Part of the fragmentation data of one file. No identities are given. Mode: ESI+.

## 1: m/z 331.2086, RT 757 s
(331.2130; 1000)
(331.2102; 930)
(287.0826; 131)
(99.0836; 112)
(132.0226; 100)
(97.0057; 89)
(175.0973; 89)
(329.2288; 87)
(287.0879; 72)
(287.0852; 67)
(160.0272; 61)
(135.0815; 57)
(100.0771; 56)
(327.2590; 49)
(214.9956; 47)
(247.0587; 32)
(180.0903; 22)

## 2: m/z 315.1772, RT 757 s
(315.1801; 1000)
(315.1773; 427)
(315.1745; 169)
(211.1342; 136)
(96.9590; 102)
(231.8651; 100)
(171.0062; 87)
(259.1378; 73)
(138.9083; 72)
(273.0671; 46)

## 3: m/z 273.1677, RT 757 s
(273.1690; 1000)
(171.1757; 6)

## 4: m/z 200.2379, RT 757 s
(200.2407; 1000)
(200.2385; 263)
(116.1456; 74)
(116.1439; 26)

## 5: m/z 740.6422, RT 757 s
(109.1028; 1000)
(467.3712; 924)
(467.3747; 768)
(468.3830; 616)
(439.3465; 586)
(468.3796; 444)
(551.5068; 439)
(740.6312; 424)
(110.1071; 414)
(740.6484; 414)
(155.1079; 409)
(551.4995; 389)
(199.1354; 384)
(109.1012; 374)
(551.5143; 369)
(468.3762; 354)
(441.3030; 328)
(238.2294; 323)
(353.3031; 318)
(738.6242; 303)
(126.1359; 293)
(130.1608; 283)
(511.4008; 283)
(111.0809; 263)
(270.3191; 263)
(455.3456; 258)
(229.1468; 237)
(155.1807; 232)
(484.3724; 232)
(551.5032; 227)
(101.0724; 217)
(559.5221; 202)
(153.0972; 197)
(200.2430; 197)
(467.3849; 182)
(740.6442; 157)

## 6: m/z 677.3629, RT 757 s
(677.3705; 1000)
(677.3665; 577)
(677.3541; 414)
(275.1654; 207)
(111.0426; 171)
(543.2880; 167)
(677.3582; 167)
(111.0443; 161)
(109.1045; 150)
(297.1020; 148)
(454.1392; 148)
(500.2872; 148)
(499.2697; 133)
(135.0833; 129)
(105.0703; 123)
(675.4800; 116)
(639.4174; 104)
(675.4389; 104)
(394.2512; 102)
(347.2137; 80)
(639.2136; 80)
(411.2135; 78)
(609.3424; 55)
(593.1268; 51)
(675.4348; 32)
(675.1638; 25)

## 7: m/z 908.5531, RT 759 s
(908.5579; 1000)
(133.0870; 954)
(105.0703; 911)
(133.0906; 835)
(908.5532; 720)
(133.0888; 622)
(105.0719; 480)
(908.5484; 470)
(908.5627; 454)
(177.1168; 293)
(131.0693; 257)
(109.1028; 237)
(581.3323; 237)
(106.0770; 230)
(147.0842; 227)
(209.1276; 227)
(251.1490; 227)
(105.0752; 224)
(810.5668; 220)
(741.5475; 211)
(103.0440; 207)
(163.1125; 207)
(225.1290; 207)
(740.4636; 201)
(795.4847; 194)
(119.0865; 191)
(908.5436; 191)
(105.0671; 188)
(105.0735; 188)
(131.0711; 184)
(605.4712; 181)
(131.0910; 178)
(225.1266; 178)
(148.1190; 174)
(483.7257; 174)
(866.3057; 174)

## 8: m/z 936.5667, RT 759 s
(936.5691; 1000)
(105.0719; 731)
(936.5642; 523)
(936.5739; 496)
(133.0870; 464)
(105.0703; 416)
(133.0888; 389)
(936.5787; 380)
(149.0976; 335)
(133.0851; 204)
(149.0996; 186)
(147.0842; 167)
(134.0879; 160)
(165.0923; 156)
(177.1126; 142)
(132.0753; 136)
(223.1134; 131)
(327.1761; 124)
(205.1113; 120)
(106.0786; 118)
(106.0754; 115)
(236.1413; 113)
(96.9216; 111)
(101.0613; 111)
(373.2279; 111)
(501.1075; 109)
(534.3341; 108)
(105.0687; 102)
(131.0747; 102)
(145.0502; 102)
(934.4182; 102)
(145.0673; 100)
(340.7862; 100)
(605.4478; 97)
(683.3597; 97)
(155.0882; 95)

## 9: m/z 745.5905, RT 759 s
(745.5938; 1000)
(745.5852; 475)
(745.5981; 374)
(123.1175; 260)
(470.3550; 178)
(743.6189; 172)
(470.3687; 143)
(386.1851; 133)
(739.7155; 93)
(195.1041; 85)

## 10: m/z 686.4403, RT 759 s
(686.4407; 1000)
(686.4449; 891)
(686.4366; 844)
(686.4325; 837)
(686.4490; 457)
(309.2772; 149)
(258.2432; 127)
(457.3474; 123)
(412.3166; 118)
(349.1894; 116)
(271.1668; 94)
(100.1119; 90)
(672.5466; 90)
(684.5913; 90)
(684.7650; 61)
(643.5920; 59)
(587.5518; 54)

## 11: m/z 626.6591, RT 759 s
(626.6626; 1000)
(626.6587; 681)
(626.6547; 275)
(626.6508; 256)
(535.5988; 31)

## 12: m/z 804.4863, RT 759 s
(105.0703; 1000)
(804.4909; 915)
(804.4954; 880)
(804.4865; 637)
(133.0870; 615)
(105.0719; 555)
(804.4820; 364)
(121.0658; 336)
(133.0888; 325)
(147.0804; 297)
(106.0738; 252)
(147.0842; 229)
(225.1314; 221)
(173.0998; 186)
(131.0892; 183)
(147.0823; 162)
(105.0735; 151)
(109.1028; 134)
(131.0873; 134)
(177.1126; 134)
(225.1266; 132)
(177.1147; 128)
(135.1035; 125)
(106.0754; 118)
(135.0925; 110)
(149.0976; 109)
(788.4670; 106)
(121.0675; 99)
(99.0475; 98)
(133.0943; 95)
(177.1168; 90)
(121.0606; 88)
(149.0996; 87)
(679.4120; 84)
(469.3308; 82)
(787.4734; 80)

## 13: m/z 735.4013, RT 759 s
(735.3938; 1000)
(465.2828; 328)
(735.4067; 324)
(721.5875; 299)
(131.0873; 283)
(141.0528; 275)
(170.0920; 275)
(133.0888; 271)
(567.3278; 242)
(735.4024; 221)
(321.1642; 217)
(653.4554; 213)
(456.1451; 209)
(733.4752; 172)
(617.4047; 168)
(687.3851; 160)
(433.3586; 135)
(733.4667; 127)
(733.4581; 98)
(449.3698; 94)
(665.2676; 90)

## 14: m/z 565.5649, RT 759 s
(565.5677; 1000)
(565.5714; 507)
(565.5639; 285)
(299.3069; 196)
(309.3300; 141)
(282.2833; 99)
(327.3419; 66)
(310.3091; 63)
(309.3245; 60)
(328.3176; 56)
(111.0476; 50)
(282.2886; 49)
(281.3018; 47)
(282.3018; 46)
(300.3112; 42)
(327.3362; 40)
(311.3148; 38)
(283.2878; 36)
(327.3448; 34)
(282.2859; 25)

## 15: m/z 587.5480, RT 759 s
(587.5518; 1000)
(587.5556; 283)
(587.5479; 181)
(130.1608; 70)
(107.0869; 40)
(111.0826; 24)
(507.8406; 22)
(512.0157; 21)
(571.5362; 18)
(118.1227; 14)

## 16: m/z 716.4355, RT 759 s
(716.4348; 1000)
(105.0719; 826)
(716.4391; 551)
(105.0703; 393)
(105.0735; 388)
(133.0870; 327)
(225.1338; 310)
(131.0873; 282)
(133.0888; 263)
(716.4306; 256)
(121.0675; 221)
(106.0754; 197)
(716.4433; 193)
(195.1548; 165)
(543.2880; 150)
(699.4150; 150)
(121.0658; 146)
(699.3983; 141)
(119.0520; 134)
(147.0842; 127)
(193.1248; 127)
(543.2916; 117)
(697.3729; 111)
(330.1383; 97)
(135.1054; 94)
(177.1168; 94)
(595.3572; 94)
(699.4108; 94)
(595.3456; 92)
(121.1040; 85)
(127.8312; 70)
(673.2599; 70)
(699.4276; 59)

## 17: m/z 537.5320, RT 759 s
(537.5388; 1000)
(281.3071; 232)
(521.5137; 147)
(299.3124; 42)
(518.4939; 39)

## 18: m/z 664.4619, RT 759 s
(664.4648; 1000)
(664.4689; 673)
(664.4608; 275)
(664.4526; 245)
(147.0842; 212)
(133.0870; 179)
(217.1069; 173)
(361.2933; 163)
(145.1244; 162)
(163.1145; 138)
(165.0923; 130)
(647.4423; 127)
(173.0811; 121)
(121.0640; 116)
(262.0843; 116)
(149.0976; 107)
(649.4020; 107)
(649.5309; 107)
(165.0882; 105)
(662.4500; 102)
(585.4813; 99)
(649.5269; 99)
(627.3036; 96)
(662.4175; 96)
(433.3586; 93)
(640.4528; 93)
(584.4723; 91)
(647.4503; 88)
(217.1885; 86)
(649.5228; 86)
(584.4838; 85)
(581.1113; 83)
(645.3250; 83)
(133.0888; 82)
(662.4948; 82)
(647.4343; 80)

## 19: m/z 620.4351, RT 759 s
(620.4397; 1000)
(620.4436; 675)
(620.4318; 468)
(620.4357; 459)
(603.4120; 174)
(603.4160; 149)
(121.0658; 134)
(121.0675; 124)
(135.0815; 114)
(491.2866; 107)
(604.4218; 93)
(149.0899; 82)
(217.1233; 81)
(113.0617; 78)
(147.0842; 71)
(463.1310; 71)
(603.4081; 71)
(603.4198; 71)
(603.4043; 64)
(209.1230; 63)
(193.1270; 62)
(207.0168; 61)
(133.0870; 59)
(121.0693; 59)
(493.3553; 58)
(120.9632; 55)
(603.4354; 55)
(217.1069; 54)
(134.0879; 53)
(133.0851; 53)
(483.4512; 53)
(165.0943; 51)
(618.4692; 51)
(545.3821; 50)
(113.1339; 49)
(217.1279; 49)

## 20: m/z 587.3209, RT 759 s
(587.3220; 1000)
(587.3258; 303)
(587.3143; 167)
(587.3181; 151)
(142.9396; 48)
(573.4040; 46)
(573.4078; 44)
(416.2696; 39)
(130.0653; 35)
(121.0675; 32)
(381.1120; 31)
(99.1198; 26)
(347.2844; 26)
(461.1641; 26)
(243.2361; 26)
(177.1294; 25)
(569.4338; 25)
(151.0354; 25)
(569.4263; 25)
(309.1911; 24)
(142.9415; 24)
(263.1650; 24)
(585.3781; 24)
(585.3513; 22)
(511.3079; 21)
(570.4298; 18)
(585.4813; 16)
(178.1319; 12)
(153.0561; 11)
(585.3360; 11)
(568.4538; 10)
(569.2415; 10)
(415.2546; 7)

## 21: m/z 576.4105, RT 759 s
(576.4125; 1000)
(576.4087; 654)
(559.3875; 464)
(576.4163; 385)
(576.4048; 371)
(149.0996; 241)
(560.3896; 216)
(496.4595; 203)
(121.0675; 195)
(133.0870; 193)
(157.0822; 182)
(121.0658; 162)
(559.3912; 157)
(133.0961; 154)
(165.0943; 151)
(159.1189; 143)
(277.2191; 141)
(448.2684; 133)
(560.3934; 131)
(574.3958; 128)
(425.2093; 126)
(133.0906; 125)
(559.3801; 121)
(147.0823; 116)
(496.4032; 113)
(559.3950; 111)
(497.4212; 110)
(175.0973; 108)
(234.1953; 108)
(253.1465; 108)
(401.1812; 107)
(153.0561; 103)
(221.1397; 87)
(447.2552; 85)
(118.0764; 82)
(121.0693; 80)

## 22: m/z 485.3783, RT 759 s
(485.3850; 1000)
(485.3815; 998)
(485.3780; 173)
(111.1159; 98)
(109.1028; 64)
(151.0976; 63)
(323.2463; 62)
(444.1559; 41)
(332.1628; 37)
(445.2589; 36)
(421.3826; 32)

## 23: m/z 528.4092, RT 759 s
(528.4147; 1000)
(371.2309; 714)
(511.3865; 586)
(511.3937; 492)
(512.3912; 376)
(133.0906; 297)
(528.4074; 286)
(528.4110; 284)
(511.3901; 211)
(371.2278; 183)
(327.2047; 181)
(371.2187; 168)
(512.3948; 162)
(133.0888; 152)
(371.2217; 150)
(221.1374; 142)
(371.1639; 142)
(511.3830; 142)
(190.9065; 124)
(309.1994; 119)
(419.2832; 116)
(177.1168; 106)
(371.2339; 106)
(133.0870; 105)
(511.3758; 95)
(423.3344; 91)
(471.1848; 91)
(412.2235; 90)
(448.1981; 87)
(411.2263; 85)
(424.3429; 85)
(265.1684; 80)
(510.4043; 78)
(511.3794; 78)
(513.3933; 78)
(515.0452; 78)

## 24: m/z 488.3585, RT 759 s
(471.3357; 1000)
(359.2088; 904)
(471.3391; 888)
(472.3380; 673)
(488.3593; 673)
(359.2118; 614)
(471.3323; 583)
(488.3628; 524)
(471.3254; 383)
(119.0848; 375)
(471.3289; 375)
(121.0693; 369)
(472.3346; 347)
(277.2165; 287)
(449.3631; 287)
(488.3558; 271)
(108.0917; 242)
(133.0870; 234)
(201.1519; 231)
(99.0821; 225)
(121.0658; 225)
(449.3731; 225)
(119.0503; 214)
(121.0640; 214)
(133.0888; 203)
(142.9377; 200)
(472.3415; 197)
(135.1182; 189)
(213.1136; 180)
(121.0675; 178)
(189.1660; 178)
(147.0823; 169)
(486.3638; 166)
(449.1086; 163)
(165.0943; 158)
(360.2098; 155)

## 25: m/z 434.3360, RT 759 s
(210.0908; 1000)
(127.0516; 581)
(210.0931; 490)
(309.2772; 476)
(195.1284; 344)
(210.0954; 336)
(183.1763; 324)
(210.0862; 324)
(210.0885; 313)
(170.0549; 287)
(127.0534; 272)
(124.0749; 264)
(175.0994; 226)
(211.0975; 226)
(434.3362; 208)
(98.9846; 189)
(309.2800; 185)
(331.3252; 181)
(128.0546; 177)
(276.2281; 174)
(130.0274; 136)
(337.2365; 113)
(434.3296; 98)
(417.3568; 91)

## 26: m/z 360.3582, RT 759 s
(268.2990; 1000)
(324.3667; 730)
(268.3067; 500)

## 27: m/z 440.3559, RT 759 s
(423.3344; 1000)
(283.1787; 733)
(283.1734; 439)
(283.1814; 408)
(424.3429; 353)
(423.3376; 320)
(440.3574; 282)
(424.3364; 265)
(440.3541; 221)
(111.0926; 185)
(109.1028; 183)
(133.0870; 177)
(336.2824; 152)
(401.2129; 152)
(141.1692; 148)
(285.1793; 143)
(405.3256; 143)
(422.2524; 139)
(407.2686; 126)
(142.9396; 124)
(177.1105; 121)
(133.0888; 110)
(440.3607; 108)
(371.1670; 73)
(95.0884; 66)
(323.2235; 66)

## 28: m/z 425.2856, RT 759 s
(367.1924; 1000)
(425.2907; 676)
(367.1833; 442)
(425.2842; 428)
(367.1955; 357)
(425.2875; 333)
(239.1523; 272)
(385.1578; 239)
(178.1572; 223)
(236.2020; 214)
(346.2397; 201)
(408.2738; 192)
(368.1985; 190)
(369.1907; 187)
(133.0906; 184)
(409.3122; 181)
(423.2661; 179)
(403.1905; 176)
(136.0235; 170)
(215.0512; 159)
(195.1239; 151)
(239.1547; 151)
(379.3063; 151)
(379.3033; 148)
(367.1864; 146)
(100.1151; 143)
(409.3538; 135)
(216.2021; 115)
(239.1572; 104)
(381.2693; 102)
(369.1330; 99)
(240.1577; 91)
(409.3186; 88)
(364.2701; 80)
(365.2963; 71)
(407.3420; 69)

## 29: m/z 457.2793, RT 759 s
(457.2799; 1000)
(457.2832; 531)
(115.0565; 90)
(247.1556; 79)
(157.0862; 70)
(421.2431; 66)
(128.1458; 63)
(455.4400; 11)

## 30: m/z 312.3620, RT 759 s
(312.3669; 1000)
(312.3641; 928)
(312.3613; 740)
(312.3697; 192)
(312.3222; 53)
(312.0486; 25)

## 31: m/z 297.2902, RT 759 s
(297.2927; 1000)
(186.2259; 837)
(97.1022; 556)
(281.2673; 444)
(254.2867; 393)
(111.1176; 343)
(184.1743; 152)

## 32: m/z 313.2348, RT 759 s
(313.2389; 1000)
(313.2361; 276)
(313.2333; 151)
(312.2664; 46)
(313.2752; 40)

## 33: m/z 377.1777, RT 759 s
(377.1765; 1000)
(377.1826; 465)
(377.1796; 302)
(303.1412; 127)
(294.8971; 125)
(317.8988; 119)
(123.9447; 117)
(242.8468; 117)
(206.8940; 110)
(309.0688; 90)
(303.1494; 63)

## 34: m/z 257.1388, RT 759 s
(257.1371; 1000)
(257.1397; 217)
(126.9732; 190)
(257.1422; 182)

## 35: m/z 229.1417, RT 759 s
(229.1420; 1000)
(229.1444; 456)
(129.0723; 106)

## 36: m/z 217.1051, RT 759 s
(217.1069; 1000)
(217.1093; 854)
(217.1046; 363)
(217.1023; 190)
(216.1348; 112)

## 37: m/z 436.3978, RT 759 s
(200.2407; 1000)
(201.2415; 511)
(270.3191; 484)
(200.2363; 203)
(271.3229; 119)
(186.2216; 80)

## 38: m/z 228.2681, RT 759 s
(228.2697; 1000)
(116.1456; 769)
(228.2673; 620)

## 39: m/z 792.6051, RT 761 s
(130.1608; 1000)
(131.1633; 228)
(109.1028; 195)
(792.6169; 155)
(129.1065; 144)
(128.1476; 122)
(270.3165; 77)
(201.2483; 76)
(792.6036; 73)
(790.6295; 67)
(618.5832; 66)

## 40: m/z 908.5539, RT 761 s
(105.0703; 1000)
(133.0870; 1000)
(908.5627; 786)
(105.0719; 758)
(908.5532; 744)
(117.0928; 711)
(908.5484; 442)
(908.5436; 437)
(215.1277; 386)
(908.5579; 372)
(200.1423; 321)
(105.1076; 312)
(106.0754; 293)
(133.0906; 293)
(161.1225; 288)
(223.0969; 284)
(105.0735; 270)
(133.0888; 270)
(177.1126; 265)
(722.3815; 265)
(822.3519; 265)
(178.1214; 260)
(121.0658; 256)
(149.0668; 256)
(131.0729; 251)
(906.3158; 246)
(655.4970; 237)
(685.4102; 219)
(397.2471; 214)
(587.5479; 200)
(892.5435; 167)
(906.5394; 167)
(908.5674; 107)
(906.5299; 98)

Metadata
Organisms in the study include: Penicillium atramentosum, Vibrio cholerae O1 biovar El Tor
MS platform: timsTOF fleX
Preparation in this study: LC-TIMS-MS/MS and MALDI-TIMS-qTOF imaging on a timsTOF fleX; samples at 1 mg/mL in methanol.
Method: timsTOF fleX
Project: TIMSCONVERT Raw Data LC-TIMS-MS/MS MALDI-TIMS-qTOF-DD MAALDI-TIMS-qTOF-IMS
Accession: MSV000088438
